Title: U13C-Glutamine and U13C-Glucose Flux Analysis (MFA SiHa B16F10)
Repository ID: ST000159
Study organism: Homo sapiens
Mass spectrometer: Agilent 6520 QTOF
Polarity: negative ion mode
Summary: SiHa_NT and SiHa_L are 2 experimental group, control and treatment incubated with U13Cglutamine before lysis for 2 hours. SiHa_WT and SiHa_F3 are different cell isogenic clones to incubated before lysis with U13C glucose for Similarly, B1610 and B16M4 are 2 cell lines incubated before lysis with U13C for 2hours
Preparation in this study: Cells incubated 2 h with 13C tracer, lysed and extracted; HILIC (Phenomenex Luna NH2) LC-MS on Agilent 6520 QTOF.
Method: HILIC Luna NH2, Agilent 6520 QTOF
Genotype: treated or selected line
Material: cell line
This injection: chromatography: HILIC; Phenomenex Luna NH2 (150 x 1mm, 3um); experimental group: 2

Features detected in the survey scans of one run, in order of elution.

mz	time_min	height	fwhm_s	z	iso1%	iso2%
844.574	4.63	1.8e3	64	-	-	-
283.032	4.63	1.2e3	26	-	-	-
208.069	4.63	1.1e3	5	-	-	-
271.226	4.64	2.7e3	41	-	-	-
225.075	4.64	9.5e2	15	-	-	-
788.526	4.66	2.1e3	50	-	-	-
273.102	4.66	9.9e2	45	-	-	-
198.074	4.68	2.8e3	74	-	-	-
868.575	4.68	1.2e3	22	-	-	-
870.580	4.69	1.5e3	14	-	-	-
329.146	4.69	1.2e3	21	-	-	-
345.118	4.69	1.2e3	18	-	-	-
138.019	4.71	1.3e3	39	-	-	-
389.130	4.71	1.1e3	20	-	-	-
156.064	4.74	1.8e3	37	-	-	-
872.576	4.74	1.2e3	12	-	-	-
115.076	4.74	1.0e3	49	-	-	-
467.180	4.74	9.6e2	21	-	-	-
286.103	4.76	1.2e3	21	-	-	-
851.610	4.76	1.2e3	17	-	-	-
205.161	4.78	1.1e3	43	-	-	-
220.054	4.78	9.3e2	7	-	-	-
594.509	4.79	2.7e3	23	1	46	23
212.074	4.79	1.8e3	8	-	-	-
254.126	4.81	1.4e3	28	-	-	-
253.213	4.81	1.3e3	13	-	-	-
199.132	4.81	9.9e2	10	-	-	-
897.615	4.83	1.9e3	27	1	84	-
534.488	4.83	1.5e3	27	1	51	-
386.817	4.83	1.1e3	49	-	-	-
795.559	4.84	1.7e3	39	1	54	-
318.121	4.86	3.1e3	30	-	-	-
847.609	4.86	2.9e3	26	1	73	-
850.599	4.86	2.0e3	28	-	-	-
843.573	4.88	2.4e3	57	-	-	-
283.188	4.88	1.3e3	21	-	-	-
846.575	4.88	1.2e3	76	-	-	-
852.587	4.88	1.2e3	7	1	58	-
213.149	4.88	1.0e3	22	-	-	-
793.562	4.89	3.0e3	49	1	63	-
304.153	4.89	1.6e3	6	-	-	-
600.234	4.91	2.3e3	122	-	-	-
261.082	4.91	1.4e3	13	-	-	-
900.617	4.91	1.2e3	44	1	88	-
234.044	4.91	1.2e3	10	-	-	-
842.576	4.93	2.2e3	86	-	-	-
289.054	4.93	2.2e3	18	-	-	-
317.138	4.93	2.2e3	9	-	-	-
388.815	4.93	1.4e3	71	-	-	-
871.575	4.94	2.0e3	13	-	-	-
479.175	4.94	1.8e3	82	-	-	-
241.215	4.94	9.4e2	15	-	-	-
895.603	4.96	2.2e3	35	-	-	-
874.609	4.96	1.5e3	35	-	-	-
319.114	4.98	2.4e3	23	-	-	-
352.156	4.98	2.0e3	22	-	-	-
899.600	4.98	1.2e3	40	-	-	-
229.092	4.98	1.2e3	10	-	-	-
923.645	4.98	1.2e3	22	-	-	-
283.117	4.98	1.2e3	8	-	-	-
199.131	4.98	1.1e3	24	-	-	-
290.049	4.98	1.0e3	16	-	-	-
349.151	4.99	3.0e3	26	-	-	-
876.618	4.99	1.7e3	47	1	61	-
845.569	4.99	1.5e3	64	-	-	-
338.036	4.99	1.5e3	37	-	-	-
103.055	4.99	1.3e3	31	-	-	-
821.573	5.01	1.8e3	41	-	-	-
212.077	5.01	1.6e3	15	-	-	-
870.591	5.01	1.6e3	37	-	-	-
875.592	5.01	1.3e3	38	-	-	-
896.607	5.01	1.3e3	34	-	-	-
248.077	5.01	1.2e3	20	-	-	-
872.589	5.01	1.2e3	36	-	-	-
924.645	5.01	1.1e3	26	-	-	-
243.067	5.01	1.0e3	8	-	-	-
291.098	5.01	1.0e3	8	-	-	-
734.516	5.01	9.9e2	59	1	67	-
873.605	5.03	2.1e3	33	-	-	-
849.562	5.03	1.7e3	25	-	-	-
921.631	5.04	1.4e3	30	-	-	-
851.600	5.04	1.2e3	17	-	-	-
269.219	5.04	1.1e3	9	-	-	-
248.081	5.04	1.1e3	17	-	-	-
173.117	5.06	1.4e3	31	-	-	-
241.081	5.06	9.6e2	8	-	-	-
317.130	5.08	2.7e3	14	-	-	-
289.098	5.08	2.1e3	18	-	-	-
378.143	5.08	1.4e3	16	-	-	-
222.030	5.08	1.0e3	25	-	-	-
342.150	5.09	2.9e3	19	-	-	-
177.041	5.09	1.6e3	35	-	-	-
768.538	5.09	9.5e2	58	-	-	-
868.583	5.11	2.6e3	42	-	-	-
739.511	5.11	1.8e3	35	-	-	-
374.135	5.11	1.0e3	14	-	-	-
220.054	5.11	9.8e2	19	-	-	-
158.126	5.13	3.0e3	35	-	-	-
484.222	5.13	2.5e3	26	-	-	-
315.140	5.13	2.1e3	25	-	-	-
871.586	5.13	1.7e3	28	-	-	-
207.011	5.14	1.8e3	26	-	-	-
212.080	5.14	1.4e3	13	-	-	-
187.094	5.14	1.3e3	26	-	-	-
877.611	5.14	1.0e3	16	1	63	-
847.598	5.16	1.2e3	30	-	-	-
133.991	5.16	1.0e3	29	-	-	-
738.507	5.18	3.2e3	42	-	-	-
869.587	5.18	2.4e3	40	-	-	-
822.572	5.18	1.0e3	49	-	-	-
247.041	5.18	9.8e2	10	-	-	-
269.135	5.18	9.4e2	8	-	-	-
352.145	5.19	2.0e3	7	-	-	-
494.198	5.19	1.1e3	6	-	-	-
192.049	5.23	2.9e3	14	-	-	-
767.533	5.23	1.8e3	41	-	-	-
388.155	5.23	1.3e3	5	-	-	-
688.492	5.23	1.2e3	40	1	68	-
741.521	5.23	1.1e3	60	-	-	-
841.571	5.23	1.0e3	17	-	-	-
199.169	5.23	9.6e2	14	-	-	-
289.101	5.24	2.1e3	5	-	-	-
391.145	5.24	1.6e3	27	-	-	-
715.511	5.24	1.4e3	41	-	-	-
377.152	5.24	1.1e3	13	-	-	-
241.215	5.24	9.4e2	8	-	-	-
335.121	5.26	2.1e3	15	-	-	-
766.529	5.26	2.1e3	58	-	-	-
225.066	5.28	3.1e3	35	-	-	-
150.041	5.28	2.8e3	41	-	-	-
519.188	5.28	1.7e3	17	-	-	-
424.183	5.28	1.7e3	26	-	-	-
256.234	5.28	1.1e3	16	-	-	-
283.109	5.28	9.6e2	18	-	-	-
330.109	5.28	9.4e2	9	-	-	-
901.590	5.31	1.4e3	37	-	-	-
494.192	5.31	1.4e3	14	1	47	-
283.112	5.31	1.2e3	9	-	-	-
205.158	5.31	1.0e3	47	-	-	-
373.167	5.33	3.1e3	9	-	-	-
407.161	5.33	2.3e3	27	-	-	-
223.047	5.33	2.2e3	15	-	-	-
557.239	5.33	2.1e3	31	-	-	-
118.071	5.33	1.5e3	11	-	-	-
287.102	5.33	1.3e3	56	-	-	-
282.038	5.33	1.3e3	47	-	-	-
261.066	5.33	1.1e3	6	-	-	-
143.107	5.34	3.3e3	50	-	-	-
192.052	5.34	3.0e3	37	-	-	-
484.219	5.34	2.3e3	42	-	-	-
415.155	5.34	1.9e3	30	-	-	-
845.594	5.34	1.4e3	39	-	-	-
382.090	5.34	1.1e3	19	-	-	-
311.134	5.34	9.9e2	11	-	-	-
338.040	5.34	9.6e2	19	-	-	-
246.076	5.36	2.0e3	38	-	-	-
233.091	5.36	1.9e3	34	-	-	-
388.161	5.36	1.5e3	11	-	-	-
291.104	5.36	1.3e3	42	-	-	-
386.818	5.36	1.2e3	89	-	-	-
487.175	5.38	3.3e3	34	1	29	-
217.028	5.38	3.1e3	55	-	-	-
283.031	5.38	2.2e3	57	-	-	-
342.145	5.38	2.1e3	9	-	-	-
299.075	5.38	1.3e3	19	-	-	-
499.291	5.38	1.2e3	27	-	-	-
230.139	5.38	1.1e3	11	-	-	-
714.506	5.39	2.5e3	46	-	-	-
356.136	5.39	2.3e3	29	-	-	-
329.111	5.39	2.2e3	19	-	-	-
429.160	5.39	2.2e3	26	-	-	-
335.127	5.39	2.0e3	20	-	-	-
142.066	5.39	1.6e3	35	-	-	-
391.152	5.39	1.3e3	18	-	-	-
483.207	5.39	9.4e2	8	-	-	-
241.036	5.41	1.7e3	31	-	-	-
852.581	5.41	1.4e3	12	-	-	-
399.113	5.41	1.1e3	29	-	-	-
535.218	5.43	1.8e3	46	-	-	-
372.114	5.44	2.0e3	24	-	-	-
331.266	5.44	1.6e3	60	-	-	-
261.062	5.44	1.5e3	14	-	-	-
125.023	5.46	2.2e3	76	-	-	-
374.124	5.46	1.7e3	8	-	-	-
185.114	5.48	1.9e3	10	-	-	-
825.584	5.48	1.3e3	47	-	-	-
332.111	5.48	1.2e3	32	-	-	-
152.040	5.48	1.2e3	37	-	-	-
272.104	5.48	1.1e3	8	-	-	-
281.248	5.48	9.3e2	25	-	-	-
387.167	5.49	3.1e3	55	-	-	-
342.148	5.49	1.6e3	13	-	-	-
129.159	5.49	1.2e3	21	-	-	-
408.158	5.49	1.2e3	42	-	-	-
352.141	5.49	1.2e3	11	-	-	-
167.066	5.49	1.1e3	24	-	-	-
152.044	5.49	1.0e3	35	-	-	-
390.161	5.51	2.5e3	7	-	-	-
463.195	5.51	1.5e3	31	-	-	-
341.122	5.51	9.7e2	6	-	-	-
